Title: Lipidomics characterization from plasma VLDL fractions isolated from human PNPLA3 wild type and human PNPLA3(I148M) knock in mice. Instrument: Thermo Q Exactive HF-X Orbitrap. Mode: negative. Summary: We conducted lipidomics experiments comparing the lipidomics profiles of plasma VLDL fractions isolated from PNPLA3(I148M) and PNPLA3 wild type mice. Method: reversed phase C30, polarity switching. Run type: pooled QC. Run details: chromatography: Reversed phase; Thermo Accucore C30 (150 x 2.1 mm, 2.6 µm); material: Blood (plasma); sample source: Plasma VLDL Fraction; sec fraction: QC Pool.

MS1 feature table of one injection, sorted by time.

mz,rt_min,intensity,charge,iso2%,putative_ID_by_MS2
257.9391,22.28,2.2e5,-,-,
248.9732,22.32,7.5e6,-,-,
326.1878,22.65,1.4e5,-,-,
259.9361,22.71,7.9e4,-,-,
736.5857,22.72,1.7e5,-,-,
312.1722,22.76,1.8e5,-,-,
357.1029,22.84,6.5e4,-,-,
242.1761,22.94,6.9e4,-,-,
249.9766,23.03,2.1e5,-,-,
248.9732,23.05,9.3e6,-,-,
249.9701,23.07,6.4e4,-,-,
611.5425,23.19,9.7e4,-,-,
294.1793,23.24,6.6e4,-,-,
745.6110,23.27,7.4e5,-,-,
325.1844,23.27,6.5e5,-,-,
425.4003,23.27,3.7e5,-,-,C27H53O3-
397.3688,23.27,3.2e5,-,-,C25H49O3-
730.6187,23.27,2.5e5,-,-,
468.4505,23.27,1.6e5,-,-,
569.4953,23.27,6.3e4,-,-,
701.5843,23.27,1.0e5,-,-,
471.3875,23.38,6.8e4,1,-,
584.5141,23.50,6.4e4,-,-,
411.3846,23.58,2.0e5,-,-,C26H51O3-
725.6420,23.70,2.2e5,-,-,
313.1646,23.79,6.1e4,-,-,
513.4340,23.82,8.8e4,-,-,
467.4471,23.87,4.6e5,-,-,C30H59O3-
743.5950,23.87,6.5e4,-,-,
742.6324,23.90,1.4e5,-,-,
735.5822,23.91,3.7e5,-,-,
365.1411,23.95,6.2e4,-,-,
454.4350,24.02,1.6e5,-,-,
731.6231,24.02,7.6e4,-,-,
412.3880,24.02,6.4e4,-,-,
293.1760,24.03,3.0e5,-,-,C17H25O4-
763.6044,24.03,2.3e5,-,-,
606.4775,24.04,6.6e4,-,-,
729.6160,24.09,4.9e5,-,-,
453.4316,24.09,4.7e5,-,-,C29H57O3-
556.4818,24.20,6.9e4,1,-,
627.5397,24.22,9.3e4,-,-,
743.6356,24.24,7.0e4,-,-,
571.4768,24.28,1.5e5,-,-,
482.4663,24.29,1.8e5,-,-,
440.4192,24.29,1.4e5,-,-,
527.4494,24.29,9.9e4,-,-,
298.1565,24.29,8.3e4,-,-,
369.3376,24.30,8.9e4,-,-,
499.4184,24.33,6.6e4,-,-,
543.4452,24.35,1.1e5,-,-,
555.4801,24.39,1.6e5,-,-,
572.4797,24.40,6.8e4,-,-,
719.5861,24.46,9.7e4,-,-,
398.3722,24.47,9.6e4,-,-,
737.5806,24.48,1.4e5,-,-,
709.6460,24.50,9.0e4,-,-,
618.5144,24.56,6.1e4,-,-,
579.4601,24.58,7.4e4,1,-,
747.6150,24.59,1.5e5,-,-,
541.4658,24.60,8.8e4,-,-,
716.6171,24.60,6.4e4,-,-,
639.5742,24.62,7.6e4,-,-,
746.6128,24.65,4.4e5,-,-,
393.1721,24.65,9.3e4,-,-,
599.5083,24.68,1.1e5,-,-,
333.9382,24.69,6.4e4,-,-,
764.6076,24.74,6.8e4,-,-,
715.6136,24.76,1.2e5,-,-,
590.4829,24.77,6.9e4,-,-,
383.3533,24.79,1.0e5,-,-,
583.5100,24.82,1.4e5,-,-,
738.5828,24.82,7.1e4,-,-,
726.6447,24.84,1.2e5,-,-,
587.4722,24.85,7.2e4,-,-,
573.4931,24.86,1.1e5,-,-,
306.9192,24.86,1.0e5,-,-,
762.6010,24.91,4.7e5,-,-,
426.4038,24.91,1.2e5,-,-,
602.5272,24.92,6.4e4,-,-,
439.4158,24.94,4.2e5,-,-,C28H55O3-
839.6194,24.95,7.7e4,-,-,
859.5880,24.96,2.1e5,1,24,
231.9315,24.97,2.8e5,-,-,
403.0928,24.98,1.3e5,1,-,
226.9627,24.98,7.0e4,-,-,
583.5317,24.99,1.2e5,1,-,
243.1099,24.99,9.3e4,-,-,
500.4393,24.99,7.1e4,-,-,
528.4718,24.99,9.7e4,1,-,
485.4204,24.99,7.6e4,1,-,
639.5957,24.99,6.6e4,1,-,
299.9192,25.00,7.4e4,-,-,
611.5632,25.00,7.2e4,-,-,
555.4991,25.01,1.7e5,1,-,
299.0265,25.01,1.0e5,1,16,
374.9067,25.01,6.1e4,-,-,
242.9434,25.02,2.4e5,-,-,
225.0074,25.02,1.8e5,-,-,
310.9312,25.02,1.7e5,-,-,
331.9726,25.03,2.7e5,1,-,
353.9546,25.03,2.2e5,1,-,
588.8977,25.03,1.5e5,1,-,
378.9186,25.03,1.1e5,-,-,
294.9514,25.03,8.3e4,-,-,
399.9599,25.03,7.5e4,-,-,
421.9420,25.03,7.0e4,-,-,
362.9401,25.03,6.5e4,-,-,
446.9060,25.03,6.3e4,-,-,
489.9294,25.03,6.2e4,-,-,
656.8852,25.03,6.2e4,-,-,
520.9109,25.03,2.8e5,1,-,
285.9671,25.03,1.2e5,-,-,
843.5925,25.03,1.2e5,1,23,
288.1400,25.03,9.3e4,-,-,
226.9656,25.03,7.4e4,1,-,
248.9615,25.04,1.7e6,1,2,
316.9480,25.04,1.4e6,1,2,
384.9356,25.04,6.8e5,1,3,
452.9230,25.04,4.1e5,1,-,
215.0046,25.04,1.0e5,-,-,
264.9345,25.04,9.2e4,-,-,
467.9476,25.04,7.5e4,-,-,
332.9220,25.05,1.0e5,-,-,
400.9094,25.05,6.7e4,-,-,
288.9533,25.06,1.1e5,-,-,
356.9406,25.06,9.6e4,-,-,
208.0725,25.06,6.8e4,-,-,
263.0127,25.06,7.4e4,-,-,
211.8267,25.09,6.9e4,-,-,
215.8244,25.10,6.6e4,-,-,
239.0740,25.10,2.6e5,1,8,
213.8256,25.10,1.0e5,-,-,
290.9424,25.16,8.9e4,-,-,
338.9277,25.19,1.1e5,1,-,
292.9380,25.21,1.0e5,-,-,
280.9588,25.24,8.6e4,-,-,
278.8706,25.24,8.0e4,-,-,
241.9068,25.24,6.4e4,-,-,
242.9036,25.24,6.1e4,-,-,
418.9010,25.25,2.3e5,1,20,
282.9217,25.25,1.9e5,-,-,
316.8891,25.25,1.4e5,-,-,
260.9138,25.25,7.3e4,-,-,
298.8785,25.26,6.2e4,-,-,
241.9405,25.26,3.4e5,-,-,
299.9117,25.26,2.0e5,-,-,
284.9174,25.26,1.6e5,-,-,
320.8805,25.26,1.5e5,-,-,
290.9035,25.26,6.1e4,-,-,
238.9116,25.27,6.0e5,-,-,
301.9074,25.27,4.8e5,-,-,
240.9073,25.27,4.3e5,-,-,
276.8746,25.27,3.5e5,-,-,
303.9032,25.27,2.8e5,-,-,
236.9159,25.27,2.8e5,-,-,
321.9138,25.27,2.4e5,1,-,
318.8848,25.27,2.0e5,-,-,
381.8806,25.27,1.5e5,1,77,
336.9323,25.27,1.2e5,1,-,
354.8520,25.27,1.2e5,-,-,
239.9110,25.27,9.9e4,-,-,
280.9259,25.27,7.6e4,-,-,
314.8935,25.27,6.4e4,-,-,
319.9180,25.28,6.6e5,-,-,
317.9222,25.28,5.1e5,-,-,
416.9052,25.28,4.1e5,1,-,
378.8516,25.28,1.5e5,1,55,
376.8558,25.28,1.3e5,-,-,
320.9174,25.28,9.6e4,-,-,
318.9216,25.28,8.5e4,-,-,
243.9365,25.28,8.0e4,-,-,
379.8848,25.28,7.9e4,1,-,
277.8745,25.28,7.6e4,-,-,
302.9068,25.28,7.5e4,-,-,
237.9492,25.28,7.4e4,-,-,
239.9448,25.28,3.1e5,-,-,
258.9179,25.28,1.0e5,-,-,
234.9202,25.28,6.3e4,-,-,
212.9646,25.29,9.9e4,-,-,
212.9257,25.29,6.4e4,-,-,
248.9731,25.30,7.3e6,1,-,
414.9097,25.30,2.1e5,1,-,
274.8793,25.30,1.2e5,-,-,
370.9152,25.30,1.0e5,-,-,
356.8478,25.30,1.0e5,-,-,
352.8562,25.30,9.7e4,1,20,
292.8994,25.30,9.1e4,-,-,
235.9535,25.38,8.6e4,-,-,
368.9196,25.40,6.1e4,1,-,
248.9675,26.20,6.9e4,-,-,
248.9731,26.88,5.0e6,1,-,
248.9731,27.79,5.8e6,1,-,
